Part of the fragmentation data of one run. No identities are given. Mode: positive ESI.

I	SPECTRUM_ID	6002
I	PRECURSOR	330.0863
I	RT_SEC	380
285.062  1000
330.084  902
201.038  896
152.035  416
312.071  391
313.060  386
256.034  227
278.087  164
237.038  163
273.064  127
255.050  126
184.007  122
98.024  106
203.048  80

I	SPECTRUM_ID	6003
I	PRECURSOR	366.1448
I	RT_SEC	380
130.053  1000
220.074  870
117.038  667
202.060  667
285.060  667
330.095  667
76.039  533
112.043  533
59.061  400
84.046  400
129.068  400
162.019  400
201.044  400
255.055  400

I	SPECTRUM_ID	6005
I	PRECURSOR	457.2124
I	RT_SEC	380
213.131  1000
156.087  750
70.067  500
116.079  500
74.063  250
110.078  250
129.105  250
147.114  250
149.022  250
161.099  250
179.041  250
185.097  250
200.109  250
226.128  250

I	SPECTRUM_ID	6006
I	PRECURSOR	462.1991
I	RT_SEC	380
120.069  1000
74.062  174
341.038  174
73.049  104
102.056  104
163.061  104
457.170  69
70.069  35
76.011  35
86.031  35
106.970  35
115.038  35
129.111  35
133.053  35

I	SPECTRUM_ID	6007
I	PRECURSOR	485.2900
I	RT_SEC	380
339.211  1000
485.283  715
352.047  571
240.141  342
244.173  342
246.160  342
74.059  228
120.069  228
283.139  228
289.959  228
311.225  228
321.198  228
52.930  114
70.067  114

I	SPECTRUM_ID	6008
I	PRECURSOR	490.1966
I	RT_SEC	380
148.067  1000
130.052  193
84.046  131
102.056  113
147.085  69
357.011  52
485.277  52
339.221  35
431.848  35

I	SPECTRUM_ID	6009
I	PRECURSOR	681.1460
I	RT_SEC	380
374.058  1000
681.145  145
148.061  84
330.082  56
331.081  56
663.153  56
84.046  28
130.060  28
131.039  28
143.045  28
174.111  28
204.096  28
206.085  28
340.016  28

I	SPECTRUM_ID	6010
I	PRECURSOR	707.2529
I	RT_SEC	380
365.121  1000
374.053  53
348.079  35
400.064  35
428.054  35
681.372  35

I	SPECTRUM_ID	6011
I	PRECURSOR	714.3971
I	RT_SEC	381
714.405  1000
365.113  257
567.343  154
183.156  103
340.200  103
550.320  103
707.380  103
112.849  51
153.969  51
228.116  51
237.790  51
266.022  51
349.996  51
357.178  51

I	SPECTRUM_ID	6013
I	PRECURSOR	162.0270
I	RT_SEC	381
102.096  1000
60.082  977
85.032  833
103.043  784
43.019  400
57.036  176
58.069  176
45.062  88
59.078  88
116.115  88
41.922  44
44.052  44
58.897  44
63.934  44

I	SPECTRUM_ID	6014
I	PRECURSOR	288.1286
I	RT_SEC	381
156.083  1000
110.076  860
95.063  140
185.046  140
70.069  105
96.041  105
130.055  105
69.037  70
83.062  70
85.033  70
93.047  70
173.094  70
186.013  70
223.998  70

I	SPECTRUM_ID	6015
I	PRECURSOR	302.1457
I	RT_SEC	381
143.087  1000
86.063  812
132.068  107
171.079  86
245.123  86
70.069  64
110.076  64
156.080  64
58.066  43
84.052  43
101.076  43
102.058  43
104.110  43
130.055  43

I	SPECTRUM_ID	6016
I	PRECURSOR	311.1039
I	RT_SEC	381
78.021  1000
84.047  575
164.023  294
165.022  271
79.024  260
76.026  241
118.014  235
85.049  202
110.073  202
70.067  161
77.028  161
131.059  161
146.012  161
156.083  161

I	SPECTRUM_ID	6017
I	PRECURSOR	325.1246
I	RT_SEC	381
298.816  1000
84.047  314
91.043  314
61.031  209
130.057  209
131.049  209
138.060  209
145.057  209
153.860  209
179.043  209
290.093  209
72.089  105
76.042  105
77.014  105

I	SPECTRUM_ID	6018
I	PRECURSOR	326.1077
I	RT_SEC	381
193.069  1000
211.078  1000
326.108  1000
156.032  667
165.002  667
59.056  333
62.912  333
70.067  333
81.030  333
85.029  333
88.045  333
98.064  333
111.952  333
112.089  333

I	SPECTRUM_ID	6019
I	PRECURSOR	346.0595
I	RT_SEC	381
70.067  1000
181.034  661
98.985  447
171.120  287
216.999  229
227.021  229
116.074  172
183.017  172
199.114  172
237.030  172
245.130  172
249.122  172
283.016  172
328.173  172

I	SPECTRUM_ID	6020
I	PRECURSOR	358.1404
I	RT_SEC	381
184.084  1000
104.108  960
86.100  463
60.083  85
125.004  68
340.128  68
166.069  51
175.069  51
70.072  34
71.076  34
101.028  34
116.073  34
129.109  34
181.032  34

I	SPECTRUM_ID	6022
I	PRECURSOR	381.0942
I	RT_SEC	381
365.119  1000
381.093  114
130.053  46
163.080  46
196.009  46
226.117  46
266.121  46
70.069  23
104.112  23
110.072  23
120.086  23
126.920  23
129.108  23
131.039  23

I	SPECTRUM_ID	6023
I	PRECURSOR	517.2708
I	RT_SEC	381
314.182  1000
199.110  369
110.075  185
116.074  185
213.139  185
308.102  185
370.039  185
499.252  185
49.905  92
133.842  92
155.086  92
168.061  92
171.125  92
186.083  92

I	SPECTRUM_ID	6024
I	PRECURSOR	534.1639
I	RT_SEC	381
534.161  1000
436.114  541
258.062  325
361.080  325
517.142  325
89.062  217
177.042  217
192.041  217
211.023  217
213.131  217
272.953  217
314.170  217
333.087  217
339.069  217

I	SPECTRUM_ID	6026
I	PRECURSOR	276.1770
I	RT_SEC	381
175.128  1000
70.067  890
74.062  658
158.102  635
116.073  548
276.175  360
60.057  350
146.088  252
102.095  189
112.092  189
100.057  151
115.095  151
130.103  151
144.082  151

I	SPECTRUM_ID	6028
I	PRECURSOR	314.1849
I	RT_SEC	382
76.023  1000
162.030  401
84.047  375
116.020  197
130.055  156
144.018  145
142.035  128
58.996  126
179.052  112
70.067  41
233.072  33
245.068  31
170.026  28
215.049  28

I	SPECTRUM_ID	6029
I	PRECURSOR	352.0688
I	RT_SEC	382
223.017  1000
301.055  950
307.054  753
335.044  753
352.066  753
205.998  602
120.009  301
170.044  301
174.020  301
186.032  301
213.026  301
227.052  301
243.053  301
259.025  301

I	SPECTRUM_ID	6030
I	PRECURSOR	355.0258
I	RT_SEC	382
309.017  1000
294.999  876
247.107  812
143.085  638
160.073  503
265.028  473
201.092  456
70.067  365
251.015  365
258.148  365
285.913  365
102.058  273
205.003  273
229.088  273

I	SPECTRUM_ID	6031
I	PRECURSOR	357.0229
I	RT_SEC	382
311.014  1000
160.062  829
247.096  728
143.087  684
297.004  669
207.004  487
265.010  487
295.009  487
70.063  365
201.096  365
229.152  365
253.008  365
267.025  365
84.084  244

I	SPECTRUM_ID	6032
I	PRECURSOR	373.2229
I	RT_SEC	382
129.108  1000
84.082  260
198.096  220
70.068  176
116.074  176
136.066  132
218.005  132
60.047  88
76.043  88
184.990  88
210.134  88
232.150  88
244.176  88
276.166  88

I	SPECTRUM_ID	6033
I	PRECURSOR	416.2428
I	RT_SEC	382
416.245  1000
175.127  241
269.135  221
101.071  128
70.066  103
286.160  103
112.089  77
114.059  77
116.074  77
131.083  77
158.093  77
214.127  77
242.133  77
268.151  77

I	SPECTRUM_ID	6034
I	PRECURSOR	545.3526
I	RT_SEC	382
545.353  1000
327.135  660
416.251  396
72.083  264
263.119  264
286.160  264
330.080  264
390.026  264
428.258  264
444.297  264
112.091  132
123.105  132
130.073  132
131.031  132

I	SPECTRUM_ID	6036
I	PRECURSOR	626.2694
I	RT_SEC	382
626.264  1000
308.102  385
179.052  134
615.360  134
113.045  67
213.139  67
227.209  67
233.068  67
248.807  67
287.042  67
295.183  67
314.013  67
324.132  67
341.173  67

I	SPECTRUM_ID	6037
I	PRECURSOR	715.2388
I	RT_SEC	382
715.248  1000
455.271  197
626.292  148
162.112  99
550.291  99
626.394  99
79.085  49
111.885  49
122.982  49
207.854  49
212.854  49
265.908  49
345.128  49
355.070  49

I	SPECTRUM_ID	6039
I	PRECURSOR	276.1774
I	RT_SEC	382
175.125  1000
70.068  639
74.062  572
158.098  505
116.076  415
146.086  273
60.057  269
115.089  255
100.080  214
112.091  152
173.096  138
84.051  121
102.059  113
259.154  107

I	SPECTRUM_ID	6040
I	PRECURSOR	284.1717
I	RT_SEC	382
70.066  1000
187.112  299
110.076  74
86.096  55
98.065  55
116.071  55
152.062  55
175.121  55
74.065  37
93.046  37
100.075  37
101.044  37
115.095  37
124.997  37

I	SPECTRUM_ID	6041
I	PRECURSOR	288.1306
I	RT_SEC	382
110.073  1000
156.080  770
185.046  244
70.068  209
83.062  64
86.098  64
93.046  64
95.066  64
130.052  64
173.098  64
187.112  64
242.070  64
55.022  32
57.070  32

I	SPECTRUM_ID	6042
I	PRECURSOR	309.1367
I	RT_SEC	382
76.023  1000
84.046  314
77.025  250
163.031  230
162.024  202
130.052  182
116.018  161
85.050  158
58.996  110
117.023  106
131.055  105
145.018  97
144.014  95
142.036  78

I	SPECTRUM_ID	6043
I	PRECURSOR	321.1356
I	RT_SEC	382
148.046  1000
157.064  521
130.052  297
76.024  242
84.046  180
85.050  134
101.072  107
162.031  107
58.995  80
77.029  80
102.043  80
116.020  80
139.056  80
142.034  80

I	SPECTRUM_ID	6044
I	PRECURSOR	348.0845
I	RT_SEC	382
136.067  1000
40.963  153
98.986  118
69.035  71
148.055  71
70.067  47
97.034  47
158.089  47
165.011  47
171.118  47
184.988  47
306.945  47
348.081  47
41.986  24

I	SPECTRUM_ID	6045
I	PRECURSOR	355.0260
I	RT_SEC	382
247.100  1000
309.015  738
294.999  658
201.096  588
355.022  560
143.085  480
160.066  459
265.026  439
70.068  339
251.008  175
204.997  149
195.957  119
311.031  119
99.094  89

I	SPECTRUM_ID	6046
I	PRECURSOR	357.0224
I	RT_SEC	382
247.103  1000
143.085  517
296.994  473
267.018  393
311.009  393
160.066  340
70.067  159
253.007  159
201.100  119
229.094  119
295.001  119
309.017  119
84.082  80
130.053  80

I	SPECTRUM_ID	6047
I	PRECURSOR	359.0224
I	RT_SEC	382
313.012  1000
269.017  914
201.094  908
247.094  701
143.087  457
160.069  410
299.007  408
184.081  246
208.998  246
104.108  164
114.054  164
116.074  164
132.072  164
141.108  164

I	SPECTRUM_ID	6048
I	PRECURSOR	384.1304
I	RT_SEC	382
252.083  1000
384.130  44
234.070  40
162.087  31
206.075  30

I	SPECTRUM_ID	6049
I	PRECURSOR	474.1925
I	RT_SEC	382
327.132  1000
252.080  112
345.141  45
474.195  37

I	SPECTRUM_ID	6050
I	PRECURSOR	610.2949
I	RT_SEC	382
610.297  1000
327.137  402
355.078  168
221.097  60
281.064  60
309.108  60
345.156  60
400.992  60
474.202  60
489.092  60
161.920  30
162.172  30
165.983  30
179.027  30

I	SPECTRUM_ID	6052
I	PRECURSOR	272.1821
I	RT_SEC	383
70.069  1000
175.126  304
116.079  231
112.092  185
213.131  185
272.184  185
98.064  139
255.156  139
60.060  93
75.026  93
123.061  93
128.075  93
140.090  93
158.098  93

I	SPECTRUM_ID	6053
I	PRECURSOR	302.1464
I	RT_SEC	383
86.061  1000
143.085  848
132.071  397
171.081  199
245.121  177
70.067  44
84.046  44
58.070  29
85.086  29
114.060  29
130.053  29
153.071  29
156.067  29
163.928  29

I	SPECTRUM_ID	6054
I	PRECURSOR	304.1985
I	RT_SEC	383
84.048  1000
173.098  992
130.093  686
201.038  686
70.067  514
143.093  514
156.073  514
245.129  514
74.011  343
86.062  343
98.096  343
111.121  343
112.080  343
128.075  343

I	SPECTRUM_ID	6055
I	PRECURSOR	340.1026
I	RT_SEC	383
131.047  1000
130.050  750
84.050  500
109.079  500
145.070  500
181.066  500
207.008  500
253.086  500
265.099  500
51.044  250
55.048  250
69.033  250
113.040  250
132.082  250

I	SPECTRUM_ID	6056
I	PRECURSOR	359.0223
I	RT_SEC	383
247.103  1000
299.000  913
209.002  762
143.087  733
313.015  688
201.098  415
359.027  394
160.062  344
269.024  344
132.069  207
142.078  207
199.957  207
211.014  207
240.988  207

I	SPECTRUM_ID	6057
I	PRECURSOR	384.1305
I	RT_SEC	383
252.083  1000
234.070  60
384.128  36
192.062  33
162.087  29
206.079  26
136.067  22

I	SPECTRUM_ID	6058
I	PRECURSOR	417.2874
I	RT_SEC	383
417.289  1000
189.165  153
252.087  153
130.090  72
60.083  56
86.098  49
84.084  28
201.132  28
245.123  28
234.068  23
400.224  23
136.066  17
162.079  17
175.125  17

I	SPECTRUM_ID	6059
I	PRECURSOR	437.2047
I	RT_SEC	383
126.060  1000
417.289  876
217.090  530
216.106  390
204.092  178
234.122  178
186.081  143
200.065  143
188.111  107
189.167  107
84.048  71
87.059  71
102.056  71
120.077  71

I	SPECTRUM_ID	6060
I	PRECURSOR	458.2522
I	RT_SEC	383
458.256  1000
197.108  180
315.192  144
70.066  108
116.074  108
129.106  108
173.096  108
343.180  108
126.058  72
130.045  72
234.116  72
262.117  72
301.162  72
308.150  72

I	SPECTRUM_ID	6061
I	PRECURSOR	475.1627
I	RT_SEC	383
328.131  1000
327.132  430
475.163  217
346.147  46
345.141  35
458.265  35
129.109  23
139.037  23
260.130  23
285.136  23
301.150  23
355.125  23

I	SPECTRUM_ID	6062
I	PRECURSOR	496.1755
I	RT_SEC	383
496.176  1000
367.124  198
328.142  90
349.121  60
475.166  45
478.164  45
260.712  30
327.124  30
366.142  30
428.179  30
453.183  30
63.042  15
68.955  15
98.870  15

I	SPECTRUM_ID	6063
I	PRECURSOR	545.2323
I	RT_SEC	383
327.132  1000
496.160  342
185.091  78
186.123  78
268.151  78
344.162  78
345.148  78
362.202  78
527.329  78
541.942  78
58.900  39
65.899  39
70.066  39
132.076  39

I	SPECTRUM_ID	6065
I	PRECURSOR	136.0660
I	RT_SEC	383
119.043  1000
92.025  346
94.045  133
43.019  89
67.032  89
91.059  89
76.033  44
77.041  44
82.042  44
88.045  44
93.058  44
109.060  44
109.907  44
121.134  44

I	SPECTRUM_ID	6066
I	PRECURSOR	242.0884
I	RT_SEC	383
86.099  1000
184.078  737
166.065  533
137.005  475
104.108  336
125.002  248
106.991  151
60.084  140
71.076  80
242.085  50
165.002  49
80.978  28
56.050  21
98.987  21

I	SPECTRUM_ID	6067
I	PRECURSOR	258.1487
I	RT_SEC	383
104.110  1000
125.002  295
86.099  215
184.078  132
60.083  87
166.070  58
98.987  33
71.075  29

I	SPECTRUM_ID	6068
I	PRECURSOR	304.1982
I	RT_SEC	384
104.111  1000
125.007  255
184.078  247
201.040  138
86.098  128
130.092  106
128.035  92
166.070  92
156.069  73
60.081  55
84.084  55
98.983  55
123.058  55
304.201  55

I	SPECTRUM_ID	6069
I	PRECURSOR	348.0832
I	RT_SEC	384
136.064  1000
97.031  66
98.986  66
165.000  50
40.961  33
85.033  33
86.100  33
119.043  33
156.066  33
177.001  33

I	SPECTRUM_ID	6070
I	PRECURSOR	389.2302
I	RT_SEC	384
136.069  1000
274.194  654
72.081  246
142.103  246
158.098  246
175.128  246
187.116  246
372.202  246
70.067  164
101.063  164
102.061  164
115.036  164
129.055  164
147.119  164

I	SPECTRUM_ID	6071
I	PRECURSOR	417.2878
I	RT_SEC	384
417.286  1000
189.165  102
130.090  80
86.096  36
84.082  32
60.082  22
245.125  15
183.110  11
229.126  11
287.166  11
290.177  11
304.194  11
100.116  7
143.161  7

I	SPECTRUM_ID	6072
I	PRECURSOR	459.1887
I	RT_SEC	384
459.189  1000
417.286  444
339.146  141
358.138  122
226.075  61
243.098  61
397.188  61
123.056  49
143.041  49
189.167  37
277.141  37
344.191  37
415.164  37
442.160  37

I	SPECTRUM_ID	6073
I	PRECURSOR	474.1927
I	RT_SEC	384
327.132  1000
474.190  51
345.136  36

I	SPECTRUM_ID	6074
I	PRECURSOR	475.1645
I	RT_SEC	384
328.134  1000
327.134  584
345.151  34
346.147  34
110.078  23
326.136  23
457.192  23

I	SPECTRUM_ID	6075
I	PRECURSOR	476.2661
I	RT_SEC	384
329.138  1000
328.132  639
327.132  371
175.125  308
330.184  247
231.106  185
70.073  123
158.095  123
173.103  123
212.114  123
213.098  123
227.025  123
229.143  123
261.139  123

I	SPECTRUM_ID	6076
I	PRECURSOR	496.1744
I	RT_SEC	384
367.122  1000
349.116  286
476.248  191
428.168  143
453.165  143
478.173  95
70.068  48
73.902  48
116.050  48
121.132  48
134.044  48
160.039  48
170.051  48
193.903  48

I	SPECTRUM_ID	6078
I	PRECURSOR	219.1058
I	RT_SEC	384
84.047  1000
156.071  337
44.053  270
98.982  202
128.078  202
70.070  135
110.066  135
130.050  135
56.049  67
69.074  67
82.070  67
85.032  67
87.048  67
90.058  67

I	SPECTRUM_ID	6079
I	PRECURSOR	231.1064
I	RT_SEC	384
70.066  1000
116.071  1000
56.049  667
44.051  333
62.046  333
66.016  333
71.064  333
72.084  333
74.062  333
77.020  333
82.058  333
83.062  333
84.051  333
88.042  333

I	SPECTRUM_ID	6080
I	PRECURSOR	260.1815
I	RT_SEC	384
70.069  1000
98.981  747
104.115  607
71.063  261
105.111  261
115.088  261
106.112  196
114.066  196
124.999  196
127.009  196
198.096  196
60.083  130
74.026  130
86.102  130

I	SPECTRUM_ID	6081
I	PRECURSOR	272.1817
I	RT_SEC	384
70.068  1000
116.073  311
175.126  263
112.091  253
255.149  122
272.182  116
60.057  98
213.133  96
98.061  76
158.098  61
168.010  61
115.089  45
165.994  45
181.996  45

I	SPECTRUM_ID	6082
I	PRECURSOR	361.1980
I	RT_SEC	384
361.200  1000
158.098  540
215.123  396
175.125  350
70.067  301
100.053  234
112.091  208
116.076  196
115.092  135
172.112  128
343.183  108
169.067  100
198.092  88
173.100  84

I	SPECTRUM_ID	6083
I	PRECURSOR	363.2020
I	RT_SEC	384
361.192  1000
215.121  588
158.100  569
112.089  382
363.206  364
70.067  304
175.121  241
116.074  212
100.052  188
343.188  182
115.088  161
169.065  129
172.112  129
198.094  129

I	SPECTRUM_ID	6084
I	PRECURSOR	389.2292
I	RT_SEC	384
274.191  1000
175.119  850
389.235  846
187.114  680
70.067  510
129.054  510
273.087  510
72.081  340
111.047  340
115.091  340
116.074  340
130.063  340
158.100  340
169.103  340

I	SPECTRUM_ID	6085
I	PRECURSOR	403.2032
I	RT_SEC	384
70.067  1000
87.057  283
112.089  283
159.086  283
171.123  283
175.123  283
199.110  283
273.140  283
306.143  283
104.112  189
114.056  189
116.073  189
158.096  189
205.089  189

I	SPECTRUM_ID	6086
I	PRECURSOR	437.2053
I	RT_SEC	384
126.057  1000
216.112  366
204.100  328
217.094  328
234.118  262
84.047  131
120.072  131
138.055  131
171.081  131
182.055  131
186.079  131
241.087  131
86.104  66
87.061  66

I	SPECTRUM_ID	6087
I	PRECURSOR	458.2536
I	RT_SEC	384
458.259  1000
343.191  191
116.076  153
197.116  153
361.206  153
70.067  114
129.103  114
360.146  114
440.129  114
112.094  76
126.060  76
155.086  76
180.093  76
230.150  76

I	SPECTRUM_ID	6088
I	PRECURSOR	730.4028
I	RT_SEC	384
458.259  1000
197.092  333
258.125  333
296.270  333
303.885  333
312.175  333
320.043  333
353.166  333
359.978  333
361.211  333
374.045  333
423.079  333
440.244  333
462.511  333

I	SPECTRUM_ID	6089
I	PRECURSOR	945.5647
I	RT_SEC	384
945.570  1000
730.398  123
783.899  82
158.104  41
235.102  41
292.908  41
351.367  41
353.198  41
407.874  41
550.465  41
612.351  41
619.491  41
654.608  41
674.344  41

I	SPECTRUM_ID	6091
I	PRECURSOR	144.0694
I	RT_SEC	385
70.067  1000
98.067  667
44.050  333
55.022  333
99.028  333
113.031  333
43.019  286
46.030  286
51.064  286
53.055  286
54.036  286
55.991  286
57.047  286
58.000  286

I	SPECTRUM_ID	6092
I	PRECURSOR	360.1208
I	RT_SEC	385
85.030  1000
91.042  724
163.069  724
145.055  543
70.067  362
72.084  362
110.075  362
115.045  362
127.048  362
177.100  362
73.033  181
93.041  181
97.030  181
98.060  181

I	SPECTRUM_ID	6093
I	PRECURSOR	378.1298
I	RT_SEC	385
223.114  1000
110.075  344
86.060  258
140.078  258
170.090  258
188.102  258
44.051  172
84.086  172
97.033  172
122.064  172
125.079  172
130.090  172
134.102  172
152.074  172

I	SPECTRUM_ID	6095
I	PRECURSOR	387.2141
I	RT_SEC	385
387.219  1000
346.055  556
70.069  444
123.060  333
136.072  333
46.066  222
115.089  222
159.079  222
217.001  222
227.025  222
258.069  222
300.129  222
302.058  222
72.087  111

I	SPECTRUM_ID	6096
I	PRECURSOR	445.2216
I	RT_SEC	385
70.069  1000
129.101  1000
155.086  1000
249.099  1000
340.182  1000
360.842  1000
401.254  1000
445.224  1000
63.914  500
84.084  500
101.078  500
136.046  500
154.201  500
156.087  500

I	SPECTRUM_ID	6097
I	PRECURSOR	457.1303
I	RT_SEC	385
439.124  1000
156.083  331
243.096  249
70.068  166
117.058  166
213.120  166
359.155  166
396.119  166
414.105  166
430.859  166
445.212  166
81.036  83
88.040  83
110.078  83

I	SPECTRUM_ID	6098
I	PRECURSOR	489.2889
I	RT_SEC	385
489.291  1000
134.029  492
243.096  328
356.019  328
359.141  328
376.239  328
84.082  164
88.021  164
103.952  164
166.914  164
170.205  164
195.075  164
213.129  164
218.156  164

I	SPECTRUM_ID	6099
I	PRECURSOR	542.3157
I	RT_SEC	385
542.321  1000
524.094  210
136.064  140
273.880  140
301.201  140
374.037  140
70.071  70
86.102  70
116.117  70
129.106  70
156.081  70
160.105  70
180.112  70
191.212  70

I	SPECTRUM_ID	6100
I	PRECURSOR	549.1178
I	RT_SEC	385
243.050  1000
287.049  204
305.055  204
374.056  204
542.318  204
197.049  136
295.110  136
90.113  68
140.025  68
142.013  68
158.035  68
168.027  68
169.050  68
202.040  68

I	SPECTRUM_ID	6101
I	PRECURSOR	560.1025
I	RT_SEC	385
136.067  1000
348.084  582
428.037  245
87.967  163
97.029  163
102.041  82
191.988  82
212.106  82
212.821  82
243.048  82
250.079  82
253.077  82
309.259  82
334.195  82

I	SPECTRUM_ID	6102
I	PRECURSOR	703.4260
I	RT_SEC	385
703.431  1000
374.050  382
136.067  95
147.082  95
190.083  95
217.138  95
243.758  95
252.757  95
260.125  95
290.989  95
303.087  95
305.200  95
313.933  95
339.392  95

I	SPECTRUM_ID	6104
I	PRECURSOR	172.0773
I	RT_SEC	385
56.055  1000
100.047  750
70.068  500
72.045  500
82.036  500
93.046  500
109.079  500
126.093  500
128.043  500
130.912  500
44.050  250
45.045  250
54.037  250
67.054  250

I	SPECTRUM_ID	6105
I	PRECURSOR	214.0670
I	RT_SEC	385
70.066  1000
71.074  241
82.986  241
110.976  241
117.082  241
158.105  241
168.085  241
56.028  121
56.966  121
66.987  121
72.084  121
81.072  121
84.046  121
85.032  121

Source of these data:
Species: Homo sapiens
MS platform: ABI Sciex 6600 TripleTOF
Strain: MCF-7
Genotype: YEATS9 knockdown
Material: breast cancer cells
Sample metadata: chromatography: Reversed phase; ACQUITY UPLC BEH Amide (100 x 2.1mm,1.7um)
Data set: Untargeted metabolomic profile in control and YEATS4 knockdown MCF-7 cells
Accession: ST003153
